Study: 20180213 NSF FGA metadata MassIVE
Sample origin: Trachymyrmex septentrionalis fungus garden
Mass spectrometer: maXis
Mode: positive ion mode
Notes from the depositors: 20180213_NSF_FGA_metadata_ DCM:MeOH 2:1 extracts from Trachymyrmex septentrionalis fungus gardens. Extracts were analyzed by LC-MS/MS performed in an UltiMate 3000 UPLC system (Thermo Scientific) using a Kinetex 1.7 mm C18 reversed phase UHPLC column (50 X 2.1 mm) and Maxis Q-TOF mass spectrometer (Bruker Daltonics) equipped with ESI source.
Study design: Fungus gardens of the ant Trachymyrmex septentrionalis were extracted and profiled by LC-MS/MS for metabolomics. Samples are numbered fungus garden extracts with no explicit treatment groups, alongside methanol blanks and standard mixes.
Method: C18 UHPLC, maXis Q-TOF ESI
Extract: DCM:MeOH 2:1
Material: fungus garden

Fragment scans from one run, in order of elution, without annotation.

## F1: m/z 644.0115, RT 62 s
Abundant (20-100%): m/z 250.922, 582.020, 602.030, 639.969, 644.015
Less abundant (5-20%): m/z 331.932, 371.961, 375.968, 456.024, 456.947, 457.961, 479.819, 514.775, 517.986, 536.763, 540.022, 564.628, 603.025, 639.884, 639.924, 640.911, 641.511

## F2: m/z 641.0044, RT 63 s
Abundant (20-100%): m/z 308.999, 581.986, 582.069, 596.719, 602.002, 602.146
Less abundant (5-20%): m/z 321.660, 322.766, 361.895, 455.952, 518.007, 540.014, 562.022, 563.022, 583.027, 601.937, 604.028

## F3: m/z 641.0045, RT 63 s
Abundant (20-100%): m/z 476.774, 582.013, 602.016, 603.028, 604.031, 641.008
Less abundant (5-20%): m/z 147.016, 292.936, 308.940, 351.970, 363.013, 404.801, 413.912, 440.888, 466.701, 522.759, 539.996, 551.753, 583.017, 602.086, 606.289, 633.867

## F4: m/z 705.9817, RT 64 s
Abundant (20-100%): m/z 602.027, 644.003, 645.007, 645.043, 685.982, 705.988
Less abundant (5-20%): m/z 455.995, 518.599, 540.028, 558.671, 582.023, 584.845, 604.022, 616.281, 622.027, 639.978, 646.006, 659.973, 665.921, 679.981, 686.964, 687.977

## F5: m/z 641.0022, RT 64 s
Abundant (20-100%): m/z 602.019, 603.025
Less abundant (5-20%): m/z 387.875, 388.916, 391.938, 434.941, 446.822, 466.845, 486.221, 505.786, 517.825, 518.018, 520.128, 542.004, 542.138, 547.739, 551.733, 558.854, 604.036, 641.001
Low abundance (0-5%): m/z 524.056, 585.021

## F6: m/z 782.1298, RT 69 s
Abundant (20-100%): m/z 144.078
Less abundant (5-20%): m/z 144.022, 145.080, 161.107, 164.923, 622.024, 738.948
Low abundance (0-5%): m/z 602.040, 679.984

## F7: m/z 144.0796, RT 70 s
Abundant (20-100%): m/z 144.077
Less abundant (5-20%): m/z 103.056, 115.052, 116.052, 128.043

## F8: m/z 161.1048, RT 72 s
Abundant (20-100%): m/z 117.053, 143.074, 144.080
Less abundant (5-20%): m/z 104.060, 115.052, 118.064, 129.042, 145.073, 155.062

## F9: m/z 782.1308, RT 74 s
Abundant (20-100%): m/z 144.080
Less abundant (5-20%): m/z 145.084, 161.106, 622.031
Low abundance (0-5%): m/z 623.038

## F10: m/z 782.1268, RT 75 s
Abundant (20-100%): m/z 144.079, 622.031
Less abundant (5-20%): m/z 145.081, 161.104

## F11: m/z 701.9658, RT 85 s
Abundant (20-100%): m/z 602.032, 644.007, 645.005
Less abundant (5-20%): m/z 326.805, 352.999, 354.025, 472.815, 581.987, 659.940, 685.987, 695.980, 697.967

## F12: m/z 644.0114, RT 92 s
Abundant (20-100%): m/z 602.022, 644.006
Less abundant (5-20%): m/z 271.929, 297.995, 327.385, 335.004, 371.971, 382.862, 386.796, 412.973, 419.018, 436.927, 487.972, 517.995, 544.070, 562.021, 582.013, 583.020, 601.971, 622.038, 636.247, 639.981

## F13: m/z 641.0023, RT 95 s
Abundant (20-100%): m/z 602.027, 640.996
Less abundant (5-20%): m/z 279.029, 330.985, 352.959, 371.979, 393.962, 451.764, 453.156, 490.771, 499.994, 539.999, 581.969, 582.023, 583.025, 601.902, 602.981, 603.055, 604.037, 612.890, 619.969, 622.017

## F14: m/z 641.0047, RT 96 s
Abundant (20-100%): m/z 361.812, 539.053, 540.034, 582.014, 602.035
Less abundant (5-20%): m/z 391.990, 472.868, 499.979, 504.286, 602.122, 602.997, 603.043, 622.013, 637.961

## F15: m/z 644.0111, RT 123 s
Abundant (20-100%): m/z 455.990, 602.024, 644.012
Less abundant (5-20%): m/z 233.084, 254.927, 289.953, 331.009, 331.961, 373.956, 424.875, 434.977, 476.982, 502.974, 505.945, 538.005, 542.004, 544.690, 562.005, 582.009, 603.031, 637.992, 639.997

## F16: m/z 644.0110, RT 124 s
Abundant (20-100%): m/z 602.020, 644.012
Less abundant (5-20%): m/z 301.055, 504.196, 542.013, 562.015, 583.007, 603.030, 639.980
Low abundance (0-5%): m/z 378.960, 391.991, 435.982, 462.759, 518.013, 540.015, 564.778, 617.161, 623.026

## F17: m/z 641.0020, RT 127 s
Abundant (20-100%): m/z 602.022
Less abundant (5-20%): m/z 417.043, 455.991, 487.103, 496.812, 540.023, 582.009, 582.052, 601.950, 602.078, 603.024, 631.510, 640.995
Low abundance (0-5%): m/z 456.986, 457.990, 542.009, 603.963, 604.023

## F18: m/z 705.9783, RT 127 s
Abundant (20-100%): m/z 518.006, 602.036, 643.994, 705.977
Less abundant (5-20%): m/z 338.896, 410.753, 450.920, 476.047, 493.117, 601.980, 603.076, 622.058, 623.013, 645.006, 657.956, 665.977, 685.971, 704.016
Low abundance (0-5%): m/z 582.096

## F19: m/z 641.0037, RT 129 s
Abundant (20-100%): m/z 602.026
Less abundant (5-20%): m/z 299.990, 307.947, 310.242, 333.007, 456.004, 515.756, 516.107, 518.004, 519.745, 530.898, 538.129, 540.000, 541.016, 562.005, 582.008, 603.023, 638.984
Low abundance (0-5%): m/z 451.768, 506.869, 602.177, 619.963

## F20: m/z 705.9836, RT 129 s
Abundant (20-100%): m/z 602.022, 644.022, 705.975
Less abundant (5-20%): m/z 205.051, 224.057, 254.943, 390.117, 414.951, 447.695, 458.829, 496.017, 545.774, 557.979, 560.739, 583.007, 622.050, 645.026, 661.004, 685.982, 703.996
Low abundance (0-5%): m/z 562.038

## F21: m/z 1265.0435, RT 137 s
Abundant (20-100%): m/z 644.009, 645.013
Less abundant (5-20%): m/z 415.803, 466.729, 509.201, 522.860, 523.017, 545.616, 581.746, 584.705, 622.038, 623.875, 643.938, 644.114, 646.018, 845.148, 1014.574, 1025.924, 1026.801, 1037.720, 1114.794
Low abundance (0-5%): m/z 641.034

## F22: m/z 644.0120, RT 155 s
Abundant (20-100%): m/z 476.980, 602.019, 644.006
Less abundant (5-20%): m/z 191.957, 269.056, 269.994, 314.947, 316.940, 338.952, 371.992, 397.037, 436.034, 457.974, 538.005, 539.003, 556.018, 595.125, 603.032, 620.975, 623.039, 637.988, 640.980

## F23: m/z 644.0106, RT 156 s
Abundant (20-100%): m/z 562.006, 582.017, 602.022, 644.011
Less abundant (5-20%): m/z 225.994, 299.989, 302.946, 348.977, 369.894, 394.978, 458.994, 465.005, 475.994, 509.991, 518.000, 538.022, 539.017, 540.014, 543.012, 587.030, 630.915, 639.963

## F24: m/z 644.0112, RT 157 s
Abundant (20-100%): m/z 520.986, 540.004, 582.016, 602.015, 640.978, 644.012
Less abundant (5-20%): m/z 110.983, 249.979, 309.958, 313.201, 331.002, 355.930, 437.978, 460.697, 518.011, 520.010, 562.151, 563.011, 586.774, 601.933, 623.976, 639.937

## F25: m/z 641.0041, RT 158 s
Abundant (20-100%): m/z 602.021, 641.006
Less abundant (5-20%): m/z 306.889, 310.981, 339.012, 339.999, 355.950, 479.017, 499.122, 518.000, 519.997, 539.990, 581.956, 582.027, 603.024, 606.611
Low abundance (0-5%): m/z 271.925, 413.189, 468.878, 537.999, 584.214, 608.515

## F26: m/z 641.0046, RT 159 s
Abundant (20-100%): m/z 602.024
Less abundant (5-20%): m/z 308.991, 326.872, 349.006, 379.095, 413.028, 414.007, 477.960, 482.161, 538.035, 540.014, 541.010, 576.952, 603.024, 603.094, 619.957, 641.003
Low abundance (0-5%): m/z 430.836, 440.769, 518.015, 519.014, 583.026

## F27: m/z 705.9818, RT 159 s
Abundant (20-100%): m/z 602.021, 644.004
Less abundant (5-20%): m/z 451.813, 455.992, 474.175, 474.859, 475.992, 492.989, 494.719, 518.009, 560.741, 591.810, 606.841, 621.031, 622.030, 628.255, 639.961, 644.966, 645.044, 685.949, 685.995, 687.030

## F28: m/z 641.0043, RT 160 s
Abundant (20-100%): m/z 602.025
Less abundant (5-20%): m/z 274.933, 331.011, 582.037, 601.516, 601.959, 603.022, 641.009
Low abundance (0-5%): m/z 218.113, 248.040, 373.957, 422.822, 455.982, 470.835, 476.008, 538.015, 602.332, 630.999, 631.505

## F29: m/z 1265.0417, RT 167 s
Abundant (20-100%): m/z 644.003
Less abundant (5-20%): m/z 158.963, 321.002, 562.923, 563.593, 579.733, 589.980, 643.896, 645.011, 705.942, 909.891, 1144.885, 1160.306, 1169.013
Low abundance (0-5%): m/z 609.548, 644.942, 789.820, 1003.356

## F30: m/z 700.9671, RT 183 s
Abundant (20-100%): m/z 602.024, 644.001
Less abundant (5-20%): m/z 154.928, 389.017, 390.026, 390.852, 403.027, 542.015, 548.731, 580.136, 582.019, 622.022, 679.974, 695.948, 697.999

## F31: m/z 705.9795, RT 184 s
Abundant (20-100%): m/z 602.025, 644.009, 645.022, 685.986, 705.985
Less abundant (5-20%): m/z 175.024, 201.011, 298.100, 298.182, 362.833, 374.001, 433.984, 450.160, 455.956, 464.870, 478.089, 490.802, 517.953, 577.101, 644.988, 645.121, 666.962

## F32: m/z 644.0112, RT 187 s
Abundant (20-100%): m/z 582.010, 602.015, 644.007
Less abundant (5-20%): m/z 120.982, 168.004, 220.883, 288.683, 298.002, 336.960, 393.961, 425.192, 467.538, 500.774, 518.004, 522.007, 541.989, 582.878, 603.034, 604.029, 617.974, 620.978, 640.980

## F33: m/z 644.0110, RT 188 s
Abundant (20-100%): m/z 602.019, 603.026, 644.010
Less abundant (5-20%): m/z 208.982, 243.940, 331.956, 365.939, 431.084, 449.782, 455.978, 479.988, 496.986, 513.929, 518.004, 540.011, 540.988, 562.008, 604.022, 617.970, 619.953, 637.975, 641.017

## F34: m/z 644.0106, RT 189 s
Abundant (20-100%): m/z 602.026, 644.012
Less abundant (5-20%): m/z 149.028, 215.004, 310.988, 318.994, 387.756, 469.893, 477.995, 505.926, 515.187, 518.012, 520.880, 520.998, 538.016, 538.100, 541.992, 574.027, 582.017, 601.925, 603.019, 639.974

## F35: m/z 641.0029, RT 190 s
Abundant (20-100%): m/z 582.013, 602.024
Less abundant (5-20%): m/z 230.118, 319.864, 350.877, 391.049, 413.962, 417.788, 456.832, 478.945, 497.746, 517.992, 520.004, 538.014, 540.019, 599.950, 601.809, 601.923, 603.018, 604.018, 629.995, 641.011

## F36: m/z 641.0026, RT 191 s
Abundant (20-100%): m/z 602.022, 603.026, 640.999
Less abundant (5-20%): m/z 125.988, 284.940, 310.989, 373.953, 381.170, 398.995, 408.834, 435.981, 453.982, 459.986, 518.001, 538.012, 540.002, 541.013, 558.018, 562.016, 569.332, 582.058, 605.041

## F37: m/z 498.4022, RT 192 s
Abundant (20-100%): m/z 209.164, 210.149, 326.281, 435.330, 453.340
Less abundant (5-20%): m/z 100.111, 146.986, 186.929, 211.154, 227.162, 255.124, 308.265, 335.236, 336.225, 417.323, 436.272, 436.330, 437.349, 448.271, 453.294, 454.352, 455.359

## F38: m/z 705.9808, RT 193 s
Abundant (20-100%): m/z 602.045, 644.007, 705.975
Less abundant (5-20%): m/z 298.168, 323.160, 341.804, 373.960, 379.146, 436.125, 457.181, 517.997, 525.129, 540.006, 545.935, 556.802, 601.961, 622.032, 643.920, 659.989, 685.954, 686.989, 687.984

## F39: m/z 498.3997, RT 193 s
Abundant (20-100%): m/z 209.143, 210.151, 211.148, 326.284, 453.342, 454.327, 454.359
Less abundant (5-20%): m/z 182.156, 183.149, 189.040, 211.009, 220.977, 226.185, 227.173, 268.114, 308.265, 343.315, 393.032, 400.882, 436.343, 466.151, 471.186

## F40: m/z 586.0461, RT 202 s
Abundant (20-100%): m/z 558.014, 559.025
Less abundant (5-20%): m/z 193.018, 271.861, 295.980, 303.977, 310.936, 331.950, 350.975, 362.887, 394.123, 411.992, 413.987, 414.149, 455.976, 468.878, 469.719, 523.371, 536.123, 557.958, 583.279, 586.045

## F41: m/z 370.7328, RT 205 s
Abundant (20-100%): m/z 120.976, 133.085, 139.986, 144.084, 246.954, 270.969, 276.980, 288.950, 288.985, 289.986, 300.987, 327.134, 328.964, 330.947, 338.077, 362.011

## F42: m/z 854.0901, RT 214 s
Abundant (20-100%): m/z 233.075, 234.082
Less abundant (5-20%): m/z 131.063, 155.004, 232.988, 235.080, 235.137, 322.907, 362.813, 390.046, 393.039, 417.137, 428.003, 492.345, 621.986, 644.033, 661.848, 667.102, 678.831, 695.965, 715.954, 720.701

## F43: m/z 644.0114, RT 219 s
Abundant (20-100%): m/z 602.020, 603.026, 644.003
Less abundant (5-20%): m/z 232.909, 290.920, 291.932, 299.996, 311.017, 352.948, 393.983, 417.141, 457.997, 475.997, 518.001, 539.990, 562.004, 582.014, 583.030, 598.289, 621.018, 640.998, 641.964

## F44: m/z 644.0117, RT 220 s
Abundant (20-100%): m/z 602.018, 603.025, 644.010
Less abundant (5-20%): m/z 133.083, 189.964, 248.980, 289.927, 310.025, 311.000, 311.940, 317.024, 324.800, 388.837, 455.993, 482.904, 518.006, 555.955, 587.504, 589.291, 619.957, 637.976, 640.993

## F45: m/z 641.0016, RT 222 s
Abundant (20-100%): m/z 602.018, 603.037
Less abundant (5-20%): m/z 175.092, 261.067, 268.983, 319.995, 374.023, 385.451, 479.990, 495.929, 529.963, 539.022, 539.991, 542.001, 582.037, 583.118, 596.869, 602.090, 602.967, 622.028, 637.956, 641.005

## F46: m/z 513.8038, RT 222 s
Abundant (20-100%): m/z 133.085, 177.111, 221.133
Less abundant (5-20%): m/z 155.097, 164.927, 166.086, 178.990, 210.116, 243.077, 243.121, 250.087, 254.147, 263.145, 283.169, 303.179, 311.172, 369.955, 400.897, 432.951, 435.112, 450.889, 458.972

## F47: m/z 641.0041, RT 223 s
Abundant (20-100%): m/z 602.018, 641.003
Less abundant (5-20%): m/z 212.021, 265.976, 274.938, 300.980, 334.922, 351.951, 352.866, 371.970, 373.958, 402.986, 438.007, 455.173, 455.975, 518.098, 540.998, 572.902, 582.019, 603.046, 618.973, 635.960

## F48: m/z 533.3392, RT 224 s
Abundant (20-100%): m/z 117.094, 133.084, 177.106, 221.142
Less abundant (5-20%): m/z 144.085, 155.104, 171.099, 178.120, 184.914, 194.876, 195.948, 219.127, 265.095, 265.169, 277.095, 283.182, 324.952, 330.962, 331.172, 349.179, 353.215, 375.217

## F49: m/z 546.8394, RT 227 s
Abundant (20-100%): m/z 133.082
Less abundant (5-20%): m/z 111.069, 162.918, 168.851, 193.075, 236.003, 240.926, 309.091, 336.163, 337.046, 353.110, 385.019, 389.796, 418.995, 425.113, 429.994, 459.278, 460.024, 462.205, 467.767, 506.007, 522.872

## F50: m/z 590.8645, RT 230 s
Abundant (20-100%): m/z 102.062, 133.087
Less abundant (5-20%): m/z 131.077, 139.075, 175.033, 220.124, 222.139, 265.178, 277.014, 279.135, 307.179, 375.198, 457.839, 485.277, 488.846, 508.050, 509.013, 527.274, 532.611, 543.129, 557.318, 569.131

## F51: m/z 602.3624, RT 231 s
Abundant (20-100%): m/z 133.085, 163.127, 177.103, 179.114, 265.296
Less abundant (5-20%): m/z 100.984, 113.067, 133.051, 135.091, 178.121, 228.126, 265.161, 265.183, 294.181, 390.204, 438.246, 477.906, 481.243, 493.945, 516.796, 540.280, 593.838

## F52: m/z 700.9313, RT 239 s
Abundant (20-100%): m/z 117.090, 644.009
Less abundant (5-20%): m/z 118.000, 177.112, 267.932, 419.219, 459.279, 468.792, 474.023, 481.013, 483.168, 490.777, 506.944, 544.696, 559.889, 622.046, 626.858, 642.971, 643.926, 645.021
Low abundance (0-5%): m/z 390.157, 462.713

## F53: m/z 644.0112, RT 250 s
Abundant (20-100%): m/z 602.028, 603.027, 644.012
Less abundant (5-20%): m/z 256.962, 264.953, 327.080, 335.853, 361.189, 374.937, 408.233, 437.957, 460.849, 499.986, 520.009, 539.006, 542.015, 579.362, 582.055, 600.305, 618.979, 630.993, 639.972

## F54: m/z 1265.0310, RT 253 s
Abundant (20-100%): m/z 644.011
Less abundant (5-20%): m/z 100.947, 255.081, 312.781, 360.815, 467.190, 624.877, 642.855, 645.008, 662.449, 668.615, 670.608, 677.958, 701.128, 956.122, 982.639, 1040.838
Low abundance (0-5%): m/z 472.254, 495.735, 934.835, 1102.987, 1138.939

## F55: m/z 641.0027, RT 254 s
Abundant (20-100%): m/z 221.138, 602.021, 603.015, 641.011
Less abundant (5-20%): m/z 265.080, 290.005, 327.066, 393.941, 425.009, 488.948, 502.982, 505.297, 518.002, 524.955, 538.005, 539.998, 542.006, 560.002, 582.013, 596.747, 603.953, 605.067

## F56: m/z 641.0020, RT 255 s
Abundant (20-100%): m/z 127.986, 174.874, 211.109, 254.139, 290.989, 330.982, 340.998, 441.485, 458.814, 478.022, 521.914, 601.200, 602.024, 641.010
Less abundant (5-20%): m/z 173.953, 356.070, 366.285, 463.735, 542.032, 603.020, 622.031, 637.264

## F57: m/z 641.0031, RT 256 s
Abundant (20-100%): m/z 602.020, 603.034
Less abundant (5-20%): m/z 133.090, 209.019, 214.054, 375.933, 385.392, 439.372, 496.851, 511.035, 528.887, 537.130, 538.017, 539.940, 540.015, 542.850, 564.985, 574.989, 597.113, 617.976, 620.990, 637.975

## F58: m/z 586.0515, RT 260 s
Abundant (20-100%): m/z 133.084, 177.111, 254.146, 558.013, 586.049
Less abundant (5-20%): m/z 124.078, 175.097, 198.947, 239.154, 263.028, 297.069, 383.704, 389.038, 393.961, 438.840, 453.062, 478.793, 491.104, 498.926, 506.907, 550.245, 570.293

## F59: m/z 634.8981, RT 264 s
Abundant (20-100%): m/z 111.074, 124.076, 133.086, 146.099, 159.110, 169.110, 177.111, 290.886
Less abundant (5-20%): m/z 144.078, 156.107, 206.879, 220.937, 221.151, 222.147, 336.859, 347.172, 381.254, 460.226, 530.899, 546.074, 562.892, 587.420

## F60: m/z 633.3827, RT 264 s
Abundant (20-100%): m/z 106.968, 124.082, 133.086, 177.112, 216.813
Less abundant (5-20%): m/z 102.072, 118.092, 119.018, 146.091, 168.103, 199.125, 344.971, 345.230, 365.268, 415.254, 450.011, 468.792, 508.290, 518.317, 530.880, 584.758, 615.383

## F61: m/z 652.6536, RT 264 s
Abundant (20-100%): m/z 133.082, 182.911, 219.119, 221.131, 240.960, 252.889, 344.146, 389.872
Less abundant (5-20%): m/z 117.087, 177.110, 178.135, 179.117, 234.123, 289.158, 300.907, 326.217, 345.224, 375.197, 381.192, 393.211, 614.348, 623.037

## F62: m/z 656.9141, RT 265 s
Abundant (20-100%): m/z 102.074, 124.081, 131.068, 133.087, 155.098, 177.112, 178.119, 190.112, 221.129, 265.164
Less abundant (5-20%): m/z 102.063, 159.100, 179.098, 238.159, 240.153, 303.135, 353.220, 423.160, 440.717, 654.860, 655.135, 655.355

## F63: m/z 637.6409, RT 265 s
Abundant (20-100%): m/z 102.027, 124.082, 133.086, 177.113, 218.100, 265.166, 602.018
Less abundant (5-20%): m/z 102.068, 129.048, 143.069, 166.098, 196.093, 235.821, 257.097, 314.975, 330.990, 340.040, 384.842, 422.744, 484.407, 582.016, 603.023
